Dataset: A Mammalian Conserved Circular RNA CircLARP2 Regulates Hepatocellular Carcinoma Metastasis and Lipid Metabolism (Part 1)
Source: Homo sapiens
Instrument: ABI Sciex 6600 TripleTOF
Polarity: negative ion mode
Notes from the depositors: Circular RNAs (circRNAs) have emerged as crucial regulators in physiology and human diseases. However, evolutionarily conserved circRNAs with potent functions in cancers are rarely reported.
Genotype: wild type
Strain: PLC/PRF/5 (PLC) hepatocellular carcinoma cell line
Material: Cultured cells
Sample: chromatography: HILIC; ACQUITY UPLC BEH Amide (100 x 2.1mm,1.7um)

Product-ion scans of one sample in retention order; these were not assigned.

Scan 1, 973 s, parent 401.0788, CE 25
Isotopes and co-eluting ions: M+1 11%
mz <- c(90.9063, 112.9851, 154.9413, 215.1421, 313.0986, 331.1095, 351.0742, 357.0907)
intensity <- c(15, 52, 16, 34, 34, 100, 20, 77)

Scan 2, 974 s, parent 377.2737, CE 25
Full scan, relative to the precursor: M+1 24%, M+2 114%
mz <- c(91.9992, 104.9530, 112.9849, 126.9983)
intensity <- c(66, 100, 68, 62)

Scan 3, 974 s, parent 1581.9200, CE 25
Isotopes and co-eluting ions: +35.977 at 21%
mz <- c(75.1016, 88.4142, 113.9324, 179.6514, 200.8243, 301.9518, 335.9572)
intensity <- c(30, 29, 33, 34, 32, 100, 33)

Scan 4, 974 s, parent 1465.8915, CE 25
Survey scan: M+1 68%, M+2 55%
mz <- c(131.1106, 184.0731, 225.8592, 327.9559, 934.4012, 1059.0714, 1081.1887)
intensity <- c(61, 55, 56, 73, 65, 60, 100)

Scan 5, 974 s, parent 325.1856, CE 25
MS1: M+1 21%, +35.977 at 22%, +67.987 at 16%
mz <- c(169.3509, 189.0078, 301.9492, 323.4087, 325.1853)
intensity <- c(3, 10, 4, 3, 100)

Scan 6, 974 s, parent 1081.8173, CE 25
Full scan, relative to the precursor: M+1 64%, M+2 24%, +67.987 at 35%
mz <- c(112.9070, 112.9849, 380.3331, 953.8005)
intensity <- c(2, 100, 3, 4)

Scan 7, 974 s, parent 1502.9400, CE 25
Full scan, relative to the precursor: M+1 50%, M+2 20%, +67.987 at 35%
mz <- c(78.9582, 103.9224, 152.9958, 180.9071, 253.2180, 267.2341, 279.2343, 280.2379, 281.2503, 1434.9391)
intensity <- c(31, 29, 74, 28, 94, 55, 100, 34, 79, 98)

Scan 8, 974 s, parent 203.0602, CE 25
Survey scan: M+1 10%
mz <- c(99.9249, 114.9379, 115.9202, 116.9287, 118.9657, 156.9991, 158.9975, 160.8925, 161.0128, 203.0607)
intensity <- c(4, 11, 3, 3, 9, 5, 4, 10, 100, 24)

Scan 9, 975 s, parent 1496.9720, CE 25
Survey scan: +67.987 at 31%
mz <- c(150.9278, 152.9956, 253.2188, 279.2337, 281.2493, 838.0970, 1026.7861, 1496.9576)
intensity <- c(39, 65, 54, 56, 100, 45, 41, 63)

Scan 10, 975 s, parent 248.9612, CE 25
mz <- c(112.9849, 180.9119, 180.9736)
intensity <- c(100, 2, 3)

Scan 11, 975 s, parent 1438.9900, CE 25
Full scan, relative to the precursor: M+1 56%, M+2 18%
mz <- c(78.9582, 152.9954, 215.1285, 253.2182, 267.2330, 279.2339, 280.2373, 281.2502, 415.2270, 1438.9757)
intensity <- c(41, 65, 13, 19, 35, 100, 31, 31, 33, 14)

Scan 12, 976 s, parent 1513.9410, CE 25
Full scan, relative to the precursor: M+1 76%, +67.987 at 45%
mz <- c(86.6282, 170.1010, 210.2718, 224.7838, 253.2179, 279.2341, 281.2494, 445.2619, 466.2144, 1445.9556)
intensity <- c(40, 37, 49, 41, 100, 75, 84, 42, 41, 60)

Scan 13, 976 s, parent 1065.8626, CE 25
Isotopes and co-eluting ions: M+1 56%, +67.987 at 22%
mz <- c(96.9593, 148.1863, 168.0433, 168.1779, 281.2487, 335.7587, 391.7571, 723.5817, 769.9852, 1005.8493)
intensity <- c(21, 18, 44, 19, 25, 18, 21, 22, 26, 100)

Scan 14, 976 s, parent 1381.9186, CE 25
mz <- c(146.1506, 215.1891, 215.2090, 253.2183, 453.3676, 1318.2732)
intensity <- c(54, 73, 65, 100, 57, 61)

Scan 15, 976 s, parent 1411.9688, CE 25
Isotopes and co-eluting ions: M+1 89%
mz <- c(78.9582, 152.9955, 253.2181, 267.2340, 279.2339, 281.2495, 389.2110, 403.2267, 415.2269, 1411.9697)
intensity <- c(59, 97, 97, 78, 100, 67, 34, 21, 34, 25)

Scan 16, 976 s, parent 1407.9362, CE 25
mz <- c(152.9957, 253.2178, 267.2336, 279.2339, 281.2487, 389.2138, 781.3005, 815.4327, 829.4406, 1407.9402)
intensity <- c(26, 100, 44, 15, 48, 18, 9, 15, 13, 68)

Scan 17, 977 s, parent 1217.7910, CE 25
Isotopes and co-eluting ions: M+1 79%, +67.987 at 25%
mz <- c(83.1047, 93.9571, 112.9848, 133.1103, 223.0039, 901.9593, 932.5345, 992.7586, 1009.4679, 1011.9703)
intensity <- c(15, 14, 100, 14, 15, 18, 17, 17, 16, 17)

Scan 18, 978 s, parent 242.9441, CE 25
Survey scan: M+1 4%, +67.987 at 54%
mz <- c(146.9608, 174.9559)
intensity <- c(27, 100)

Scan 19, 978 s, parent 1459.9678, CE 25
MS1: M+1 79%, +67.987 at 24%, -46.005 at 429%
mz <- c(152.9953, 253.2169, 267.2337, 279.2335, 281.2489, 403.2247, 415.2271, 841.4456, 900.4617, 1459.9650)
intensity <- c(40, 22, 45, 100, 50, 11, 29, 22, 11, 38)

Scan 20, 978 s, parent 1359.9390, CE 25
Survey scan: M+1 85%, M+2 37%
mz <- c(78.9583, 152.9958, 241.2179, 253.2175, 255.2345, 281.2501, 301.9471, 389.2118, 417.2430, 1059.3840)
intensity <- c(38, 67, 34, 100, 28, 38, 53, 33, 24, 23)

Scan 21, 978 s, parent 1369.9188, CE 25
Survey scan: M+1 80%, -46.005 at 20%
mz <- c(152.9953, 194.8794, 227.2032, 253.2191, 255.2343, 279.2332, 281.2499, 942.6837, 1266.5330, 1369.9170)
intensity <- c(52, 32, 65, 81, 71, 27, 67, 32, 32, 100)

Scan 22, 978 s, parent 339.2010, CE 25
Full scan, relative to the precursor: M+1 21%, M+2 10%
mz <- c(141.5655, 178.4245, 196.8985, 249.5098, 339.2010)
intensity <- c(3, 3, 3, 3, 100)

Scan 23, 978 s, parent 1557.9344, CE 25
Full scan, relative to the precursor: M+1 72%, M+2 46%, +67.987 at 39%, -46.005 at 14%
mz <- c(195.5587, 253.2183, 259.4377, 281.2489, 567.2693, 679.0234, 829.4420, 1310.2676, 1413.4939, 1421.9661)
intensity <- c(34, 100, 29, 57, 34, 39, 62, 34, 35, 52)

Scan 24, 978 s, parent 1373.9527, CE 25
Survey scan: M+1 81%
mz <- c(78.9582, 152.9955, 227.2023, 253.2182, 255.2338, 281.2497, 389.2116, 645.4528, 671.4686, 1373.9508)
intensity <- c(42, 67, 34, 100, 33, 71, 37, 20, 22, 20)

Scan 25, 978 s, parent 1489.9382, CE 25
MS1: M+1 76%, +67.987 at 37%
mz <- c(78.9581, 152.9949, 253.2181, 281.2497, 339.6552, 389.2106, 417.2428, 765.6994, 829.4475, 1421.9454)
intensity <- c(10, 26, 100, 57, 6, 22, 11, 7, 29, 46)

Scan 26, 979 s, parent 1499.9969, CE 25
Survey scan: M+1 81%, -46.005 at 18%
mz <- c(78.9580, 152.9958, 279.2340, 281.2499, 327.2376, 415.2250, 417.2401, 433.2409, 435.2595, 697.4833)
intensity <- c(45, 69, 89, 100, 12, 17, 31, 17, 12, 14)

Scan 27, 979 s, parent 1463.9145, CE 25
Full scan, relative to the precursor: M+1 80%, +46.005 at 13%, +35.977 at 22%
mz <- c(78.9585, 152.9956, 253.2196, 267.2325, 279.2343, 281.2502, 301.8989, 464.3384, 803.4295, 1395.9374)
intensity <- c(38, 64, 100, 25, 55, 81, 51, 24, 26, 84)

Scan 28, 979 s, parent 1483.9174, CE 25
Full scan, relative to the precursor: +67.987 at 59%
mz <- c(179.1558, 288.9202, 316.2070, 326.9372, 344.9476, 436.9951, 552.9269, 703.3077, 891.4177, 1449.2990)
intensity <- c(31, 34, 35, 30, 82, 75, 30, 31, 100, 34)

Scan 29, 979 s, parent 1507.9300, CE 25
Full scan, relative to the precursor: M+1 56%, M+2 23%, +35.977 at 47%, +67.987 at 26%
mz <- c(99.4768, 99.5813, 104.1997, 253.2188, 256.1940, 281.2479, 483.4295, 498.3118, 582.9285, 1115.5011)
intensity <- c(38, 41, 42, 100, 41, 56, 50, 43, 45, 45)

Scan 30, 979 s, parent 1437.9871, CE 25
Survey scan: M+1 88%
mz <- c(78.9582, 152.9954, 253.2179, 267.2338, 279.2339, 281.2498, 415.2262, 683.4690, 697.4835, 1437.9812)
intensity <- c(46, 70, 34, 52, 100, 55, 31, 16, 15, 17)

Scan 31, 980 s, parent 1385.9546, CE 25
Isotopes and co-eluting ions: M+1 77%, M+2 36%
mz <- c(78.9581, 152.9955, 253.2181, 267.2338, 279.2346, 281.2502, 389.2104, 407.2231, 657.4521, 671.4708)
intensity <- c(40, 63, 100, 43, 12, 39, 32, 12, 14, 14)

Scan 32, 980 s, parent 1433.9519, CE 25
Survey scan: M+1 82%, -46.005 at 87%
mz <- c(78.9585, 132.9824, 152.9958, 253.2180, 267.2335, 279.2335, 281.2508, 295.6920, 320.0918, 953.0015)
intensity <- c(28, 26, 77, 98, 89, 100, 71, 26, 31, 27)

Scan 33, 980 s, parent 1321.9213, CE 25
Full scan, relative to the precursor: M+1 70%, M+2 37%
mz <- c(78.9581, 152.9954, 201.0451, 227.2020, 255.2331, 281.2490, 391.2266, 595.1067, 597.7881, 888.2607)
intensity <- c(36, 56, 20, 65, 100, 29, 24, 25, 22, 24)

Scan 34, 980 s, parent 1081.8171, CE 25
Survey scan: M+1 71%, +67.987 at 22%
mz <- c(112.9850, 215.7710, 554.0245, 572.7452)
intensity <- c(100, 22, 16, 18)

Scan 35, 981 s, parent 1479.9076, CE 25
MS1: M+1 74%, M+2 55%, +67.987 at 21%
mz <- c(80.8902, 97.8895, 152.9955, 215.9767, 253.2185, 254.1404, 281.2509, 868.7471, 926.8464, 1421.9432)
intensity <- c(21, 26, 48, 27, 100, 31, 60, 30, 26, 56)

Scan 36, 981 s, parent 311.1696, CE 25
mz <- c(144.8435, 146.9603, 174.9559, 214.8835, 214.9017, 223.0405, 241.0506, 242.9441, 267.0305, 311.1693)
intensity <- c(3, 5, 69, 4, 5, 10, 11, 4, 14, 100)

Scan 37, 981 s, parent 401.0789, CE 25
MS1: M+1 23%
mz <- c(114.7538, 165.2979, 182.5453, 216.6969, 313.0995, 331.1102, 357.0913)
intensity <- c(14, 14, 16, 15, 44, 100, 55)

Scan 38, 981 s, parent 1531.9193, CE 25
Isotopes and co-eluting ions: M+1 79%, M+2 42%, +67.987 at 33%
mz <- c(107.8642, 262.0640, 531.1676, 1345.4467)
intensity <- c(76, 86, 92, 100)

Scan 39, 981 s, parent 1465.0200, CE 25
mz <- c(78.9582, 152.9958, 253.2191, 267.2339, 279.2335, 280.2375, 281.2495, 301.9523, 306.2556, 1396.9438)
intensity <- c(46, 100, 54, 44, 62, 28, 81, 57, 28, 43)

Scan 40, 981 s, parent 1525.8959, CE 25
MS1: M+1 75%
mz <- c(81.1706, 94.1340, 138.8197, 152.9952, 155.7144, 171.4647, 301.9032, 358.3761, 786.7515)
intensity <- c(46, 52, 58, 59, 41, 44, 100, 56, 49)

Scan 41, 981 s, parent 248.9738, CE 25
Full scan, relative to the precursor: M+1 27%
mz <- c(112.9849, 216.2749, 248.9739)
intensity <- c(13, 1, 100)

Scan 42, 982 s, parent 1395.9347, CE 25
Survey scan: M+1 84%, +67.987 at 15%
mz <- c(152.9953, 227.2015, 253.2184, 255.2339, 281.2495, 389.2085, 803.4274, 829.4443, 831.4564, 1395.9410)
intensity <- c(37, 28, 100, 40, 66, 24, 19, 22, 10, 73)

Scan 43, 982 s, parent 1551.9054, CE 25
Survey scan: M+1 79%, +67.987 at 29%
mz <- c(157.1534, 269.1494, 292.7337, 299.0871, 412.9352, 418.9856, 436.9976, 740.4601, 1443.1378, 1518.6769)
intensity <- c(77, 92, 88, 84, 94, 78, 100, 86, 93, 80)

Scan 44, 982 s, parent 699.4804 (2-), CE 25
mz <- c(85.5089, 152.9957, 253.2185, 281.2501, 301.8997, 389.2113, 699.4836, 822.2296, 997.5004, 1021.1934)
intensity <- c(11, 11, 67, 100, 13, 22, 14, 10, 12, 11)

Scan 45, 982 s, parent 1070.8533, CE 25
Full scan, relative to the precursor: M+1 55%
mz <- c(215.1352, 227.1086, 290.6830, 303.2348, 329.2523, 388.3259, 528.7889, 1070.8593)
intensity <- c(100, 37, 32, 99, 41, 32, 35, 82)

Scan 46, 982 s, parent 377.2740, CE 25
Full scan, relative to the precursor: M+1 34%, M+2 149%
mz <- c(108.2501, 127.7591, 217.8335, 353.9252)
intensity <- c(70, 85, 80, 100)

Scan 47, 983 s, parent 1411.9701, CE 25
mz <- c(78.9582, 152.9955, 253.2181, 267.2335, 279.2341, 281.2490, 389.2093, 403.2277, 415.2269, 1411.9597)
intensity <- c(58, 92, 100, 73, 85, 65, 32, 25, 37, 27)

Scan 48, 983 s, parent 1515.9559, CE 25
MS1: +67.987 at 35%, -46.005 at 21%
mz <- c(152.9955, 253.2183, 279.2343, 281.2504, 301.9515, 317.3835, 415.2281, 630.0208, 855.4581, 1447.9698)
intensity <- c(65, 72, 100, 94, 54, 26, 26, 26, 41, 59)

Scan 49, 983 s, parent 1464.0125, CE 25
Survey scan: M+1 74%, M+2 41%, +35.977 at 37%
mz <- c(78.9582, 152.9951, 253.2177, 255.2342, 267.2341, 279.2338, 281.2495, 305.2501, 415.2253, 1395.9368)
intensity <- c(49, 90, 62, 24, 46, 100, 69, 32, 26, 22)

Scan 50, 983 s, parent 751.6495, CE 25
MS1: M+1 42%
mz <- c(113.7501, 123.8709, 126.1615, 166.4285, 200.3978, 264.6468, 293.6460, 395.5768)
intensity <- c(76, 70, 88, 81, 83, 80, 85, 100)

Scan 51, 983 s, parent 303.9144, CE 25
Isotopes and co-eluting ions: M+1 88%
mz <- c(97.5531, 98.9855, 116.2057, 138.5259, 211.5572)
intensity <- c(83, 85, 89, 97, 100)

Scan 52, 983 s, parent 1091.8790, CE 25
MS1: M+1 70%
mz <- c(168.0457, 176.1645, 176.9306, 545.3925)
intensity <- c(82, 81, 90, 100)

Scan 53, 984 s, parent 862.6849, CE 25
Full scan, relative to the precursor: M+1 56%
mz <- c(140.8374, 171.0280, 219.0673, 233.0821, 248.1061, 251.1499, 847.6580, 862.6920)
intensity <- c(17, 20, 18, 54, 58, 16, 100, 82)

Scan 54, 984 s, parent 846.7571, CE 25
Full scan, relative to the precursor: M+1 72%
mz <- c(163.1852, 263.2821, 281.2515, 285.7418, 349.0586)
intensity <- c(47, 53, 100, 52, 51)

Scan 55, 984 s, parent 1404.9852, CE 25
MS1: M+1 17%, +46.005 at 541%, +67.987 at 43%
mz <- c(78.9585, 152.9958, 253.2183, 254.2227, 255.2240, 281.2493, 282.2531, 283.2559, 301.9500, 1404.9814)
intensity <- c(61, 100, 95, 75, 31, 64, 77, 30, 71, 47)

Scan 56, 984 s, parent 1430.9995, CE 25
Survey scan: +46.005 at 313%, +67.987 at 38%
mz <- c(78.9584, 152.9958, 253.2187, 254.2213, 279.2320, 280.2379, 281.2466, 282.2523, 283.2554, 575.8708)
intensity <- c(97, 100, 66, 60, 40, 40, 86, 79, 44, 34)

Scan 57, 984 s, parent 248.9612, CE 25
mz <- c(92.0774, 112.9850, 212.8118)
intensity <- c(6, 100, 6)

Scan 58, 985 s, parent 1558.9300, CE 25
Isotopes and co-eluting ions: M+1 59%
mz <- c(144.6235, 154.2485, 253.2181, 295.6079, 835.8391, 1065.5084, 1140.3134, 1519.8046)
intensity <- c(78, 77, 86, 75, 100, 90, 88, 92)

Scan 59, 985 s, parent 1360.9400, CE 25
mz <- c(127.0561, 234.0611, 301.8917, 769.0443, 782.9384, 890.4879)
intensity <- c(45, 62, 100, 62, 59, 61)

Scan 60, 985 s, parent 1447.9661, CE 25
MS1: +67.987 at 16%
mz <- c(78.9582, 152.9955, 253.2181, 279.2339, 281.2496, 389.2115, 415.2277, 829.4438, 855.4592, 1447.9659)
intensity <- c(13, 39, 78, 70, 100, 16, 15, 30, 28, 54)

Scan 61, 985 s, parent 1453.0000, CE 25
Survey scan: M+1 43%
mz <- c(78.9582, 152.9955, 279.2338, 280.2368, 281.2494, 282.2534, 415.2278, 433.2380, 697.4858, 698.4899)
intensity <- c(39, 65, 100, 29, 64, 21, 32, 14, 19, 17)

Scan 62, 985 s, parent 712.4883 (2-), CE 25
mz <- c(128.9539, 242.9852, 253.2183, 279.2331, 281.2499, 289.7100, 389.2091, 640.9734, 1046.6893, 1296.7417)
intensity <- c(15, 15, 47, 54, 100, 16, 16, 16, 20, 18)

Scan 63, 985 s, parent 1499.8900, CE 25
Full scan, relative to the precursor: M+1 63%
mz <- c(215.1220, 228.7425, 271.0450, 279.2359, 281.2511, 310.7741, 945.0707, 1072.5181, 1090.0106, 1499.8927)
intensity <- c(71, 34, 37, 51, 100, 40, 38, 37, 43, 47)

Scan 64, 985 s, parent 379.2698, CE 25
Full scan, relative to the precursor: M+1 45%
mz <- c(174.9556, 183.9749, 190.8146, 294.6923, 301.9532, 311.1692)
intensity <- c(100, 40, 44, 40, 93, 52)

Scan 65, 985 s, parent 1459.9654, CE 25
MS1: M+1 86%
mz <- c(102.1133, 214.1700, 214.1921, 542.6679, 942.1784, 967.8232, 1086.2972, 1094.5702)
intensity <- c(57, 100, 60, 73, 61, 65, 61, 58)

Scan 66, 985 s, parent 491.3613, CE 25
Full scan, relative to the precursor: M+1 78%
mz <- c(80.0413, 90.0841, 170.1171, 179.9233, 463.5586)
intensity <- c(77, 69, 100, 70, 75)

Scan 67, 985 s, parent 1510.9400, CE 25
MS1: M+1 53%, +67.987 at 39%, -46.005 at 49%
mz <- c(102.5421, 281.2502, 344.9489, 362.9554, 436.9960, 613.8676, 892.2539, 892.4426, 918.4238, 1189.2040)
intensity <- c(24, 30, 57, 26, 100, 26, 23, 29, 35, 29)

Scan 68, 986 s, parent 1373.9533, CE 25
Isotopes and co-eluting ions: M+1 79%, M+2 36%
mz <- c(78.9582, 152.9955, 227.2020, 253.2180, 255.2338, 281.2495, 389.2113, 391.2268, 671.4698, 1373.9548)
intensity <- c(40, 65, 22, 100, 52, 55, 36, 20, 17, 17)

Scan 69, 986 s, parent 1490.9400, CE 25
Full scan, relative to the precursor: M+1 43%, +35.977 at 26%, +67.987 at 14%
mz <- c(152.9951, 217.7729, 253.2181, 279.2337, 281.2516, 282.2538, 301.8998, 829.4550, 832.1591, 1422.9734)
intensity <- c(54, 17, 100, 29, 75, 26, 44, 31, 19, 76)

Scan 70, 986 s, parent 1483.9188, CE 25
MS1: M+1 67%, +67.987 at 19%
mz <- c(178.2220, 344.9482, 436.9932, 462.1028, 891.4106, 1354.1069, 1483.9011)
intensity <- c(31, 59, 100, 31, 54, 36, 44)

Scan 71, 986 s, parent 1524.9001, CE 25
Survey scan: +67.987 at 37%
mz <- c(109.0182, 135.2325, 219.6093, 281.2476, 1040.8521)
intensity <- c(77, 76, 79, 100, 81)

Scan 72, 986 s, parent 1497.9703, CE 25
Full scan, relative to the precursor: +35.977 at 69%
mz <- c(131.8462, 152.9947, 279.2341, 281.2495, 291.3502, 301.8991, 380.7274, 903.3946, 1492.0186)
intensity <- c(45, 49, 54, 81, 41, 100, 49, 51, 46)

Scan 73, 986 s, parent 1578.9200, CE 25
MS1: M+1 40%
mz <- c(92.9257, 266.5314, 301.4201, 563.3416, 578.3523, 642.5835, 799.2091, 1121.7009, 1236.4108)
intensity <- c(66, 69, 76, 92, 76, 86, 79, 100, 96)

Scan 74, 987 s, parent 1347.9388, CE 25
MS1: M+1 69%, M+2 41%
mz <- c(78.9582, 152.9957, 227.2018, 253.2169, 255.2337, 281.2508, 301.9515, 391.2281, 645.4503, 1347.9298)
intensity <- c(43, 84, 52, 73, 100, 57, 34, 32, 25, 39)

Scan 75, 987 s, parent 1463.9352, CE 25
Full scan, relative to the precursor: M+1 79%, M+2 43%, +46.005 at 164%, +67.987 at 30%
mz <- c(78.9583, 152.9956, 215.7773, 253.2184, 267.2354, 279.2342, 281.2497, 415.2295, 417.2393, 1463.9454)
intensity <- c(22, 87, 29, 73, 29, 90, 100, 26, 25, 30)

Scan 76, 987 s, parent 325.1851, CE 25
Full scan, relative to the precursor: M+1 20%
mz <- c(75.8228, 92.9964, 107.2101, 129.6390, 197.6873, 208.3130, 283.4574, 325.1851)
intensity <- c(3, 4, 4, 3, 3, 3, 3, 100)

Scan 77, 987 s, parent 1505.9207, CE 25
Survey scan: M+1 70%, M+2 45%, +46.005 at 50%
mz <- c(100.3861, 253.2189, 279.2350, 281.2513, 301.8967, 387.7999, 392.5665, 766.0997, 887.5769, 1156.9462)
intensity <- c(61, 89, 69, 88, 100, 65, 64, 72, 72, 78)

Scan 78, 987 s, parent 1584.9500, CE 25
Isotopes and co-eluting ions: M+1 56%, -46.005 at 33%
mz <- c(124.9752, 152.0655, 281.2489, 493.5924, 681.6810, 893.5838, 962.8120, 1037.6107, 1086.0990, 1158.5406)
intensity <- c(75, 62, 100, 72, 63, 89, 67, 77, 70, 64)

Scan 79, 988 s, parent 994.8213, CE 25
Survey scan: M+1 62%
mz <- c(111.9227, 281.2495, 301.9549, 326.8248, 408.7414, 571.8226, 692.4305, 723.5950, 735.1411, 994.8091)
intensity <- c(22, 100, 29, 25, 23, 22, 25, 23, 25, 29)

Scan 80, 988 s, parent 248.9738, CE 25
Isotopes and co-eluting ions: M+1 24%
mz <- c(112.9850, 216.2750, 248.9740)
intensity <- c(9, 1, 100)

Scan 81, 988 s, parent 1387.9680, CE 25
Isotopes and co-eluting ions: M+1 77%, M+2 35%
mz <- c(78.9581, 152.9955, 241.2183, 253.2181, 269.2489, 281.2494, 301.9011, 389.2105, 671.4696, 1387.9628)
intensity <- c(45, 65, 22, 100, 31, 65, 16, 37, 18, 19)

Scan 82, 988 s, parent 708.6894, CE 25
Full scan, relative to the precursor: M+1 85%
mz <- c(79.6346, 110.3003, 110.7477, 113.0086, 159.5198, 162.9647, 182.1316, 201.5918)
intensity <- c(78, 91, 71, 82, 90, 100, 79, 80)

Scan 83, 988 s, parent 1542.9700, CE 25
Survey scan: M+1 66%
mz <- c(77.6921, 86.7948, 139.0016, 279.2339, 281.2501, 435.7162, 612.1658, 740.6862, 856.4628, 1474.9812)
intensity <- c(21, 23, 23, 100, 84, 27, 22, 29, 24, 56)

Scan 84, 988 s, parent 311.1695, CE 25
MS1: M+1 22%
mz <- c(146.9603, 174.9561, 223.0408, 241.0510, 267.0314, 311.1692)
intensity <- c(4, 58, 15, 10, 12, 100)

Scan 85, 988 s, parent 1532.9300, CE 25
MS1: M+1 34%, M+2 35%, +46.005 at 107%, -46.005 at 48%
mz <- c(108.2148, 137.5103, 141.5026, 215.5836, 279.2339, 281.2477, 309.7281, 332.5201, 507.8629, 605.2003)
intensity <- c(63, 58, 65, 100, 54, 64, 67, 58, 59, 64)

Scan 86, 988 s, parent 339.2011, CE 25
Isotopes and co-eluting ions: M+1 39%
mz <- c(172.0738, 177.0105, 315.9024, 339.2015)
intensity <- c(4, 4, 4, 100)

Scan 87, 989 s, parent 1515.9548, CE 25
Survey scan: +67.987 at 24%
mz <- c(78.9581, 152.9958, 246.5441, 253.2169, 279.2325, 281.2493, 389.2099, 415.2303, 829.4438, 1447.9694)
intensity <- c(12, 37, 12, 60, 64, 100, 15, 14, 31, 78)

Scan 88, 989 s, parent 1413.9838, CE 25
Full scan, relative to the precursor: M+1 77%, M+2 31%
mz <- c(78.9582, 152.9955, 253.2182, 267.2341, 281.2495, 389.2123, 403.2257, 671.4662, 685.4853, 1413.9995)
intensity <- c(54, 88, 99, 69, 100, 34, 22, 25, 29, 25)

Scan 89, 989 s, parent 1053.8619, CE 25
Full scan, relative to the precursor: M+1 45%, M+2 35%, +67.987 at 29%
mz <- c(168.0434, 289.8640, 301.1238, 350.7498, 590.1189, 993.8337)
intensity <- c(37, 35, 37, 36, 43, 100)

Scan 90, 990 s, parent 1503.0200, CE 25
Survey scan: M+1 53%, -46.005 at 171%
mz <- c(78.9581, 152.9957, 234.6817, 281.2500, 418.8638, 528.8994, 662.6938, 847.3412, 909.8166, 1069.9987)
intensity <- c(56, 52, 38, 100, 50, 45, 41, 39, 38, 40)

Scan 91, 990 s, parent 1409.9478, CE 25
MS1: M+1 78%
mz <- c(153.8789, 182.0159, 253.2185, 281.2505, 485.3731, 892.4222, 1319.0231, 1409.9445)
intensity <- c(35, 34, 100, 88, 30, 31, 36, 74)

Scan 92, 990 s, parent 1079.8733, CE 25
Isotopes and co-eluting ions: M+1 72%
mz <- c(168.0425, 185.1649, 218.2698, 230.8278, 499.1317, 1019.8508)
intensity <- c(69, 57, 47, 63, 61, 100)

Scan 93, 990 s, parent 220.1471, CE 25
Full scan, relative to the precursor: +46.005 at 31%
mz <- c(165.9895, 185.9946, 220.1476)
intensity <- c(7, 6, 100)

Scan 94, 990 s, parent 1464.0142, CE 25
mz <- c(78.9582, 152.9957, 253.2180, 267.2348, 279.2339, 281.2492, 301.8969, 415.2245, 417.2451, 761.8262)
intensity <- c(38, 94, 41, 40, 55, 100, 23, 21, 22, 13)

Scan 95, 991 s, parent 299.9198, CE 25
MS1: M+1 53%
mz <- c(112.9854, 135.3885, 187.9417, 215.2910, 231.9317, 240.4152)
intensity <- c(29, 23, 100, 42, 25, 24)

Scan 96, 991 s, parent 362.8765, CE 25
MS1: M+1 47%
mz <- c(88.2859, 158.9773, 202.9294, 257.1334)
intensity <- c(62, 100, 70, 68)

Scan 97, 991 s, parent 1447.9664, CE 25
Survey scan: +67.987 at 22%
mz <- c(152.9956, 253.2180, 279.2338, 281.2495, 389.2126, 415.2288, 417.2423, 829.4433, 855.4616, 1447.9702)
intensity <- c(33, 64, 66, 100, 13, 15, 11, 21, 18, 51)

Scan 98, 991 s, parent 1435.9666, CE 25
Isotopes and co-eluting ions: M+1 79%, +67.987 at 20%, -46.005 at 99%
mz <- c(78.9584, 152.9951, 253.2185, 267.2336, 281.2493, 389.2142, 417.2438, 829.4381, 843.4550, 1435.9674)
intensity <- c(17, 42, 89, 47, 100, 18, 12, 32, 26, 65)

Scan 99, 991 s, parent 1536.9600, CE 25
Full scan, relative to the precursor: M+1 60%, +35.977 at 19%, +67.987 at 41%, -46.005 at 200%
mz <- c(266.1463, 279.2319, 344.9445, 421.3041, 436.9960, 441.6443, 475.5306, 496.4967, 1001.0594, 1428.1841)
intensity <- c(53, 71, 54, 50, 100, 60, 60, 60, 61, 58)

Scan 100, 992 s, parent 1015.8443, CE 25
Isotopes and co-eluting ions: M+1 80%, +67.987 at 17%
mz <- c(79.0593, 122.1238, 168.0431, 283.2651, 610.2622, 615.9361, 671.5510, 762.8382, 955.8256)
intensity <- c(16, 15, 27, 55, 18, 15, 64, 17, 100)
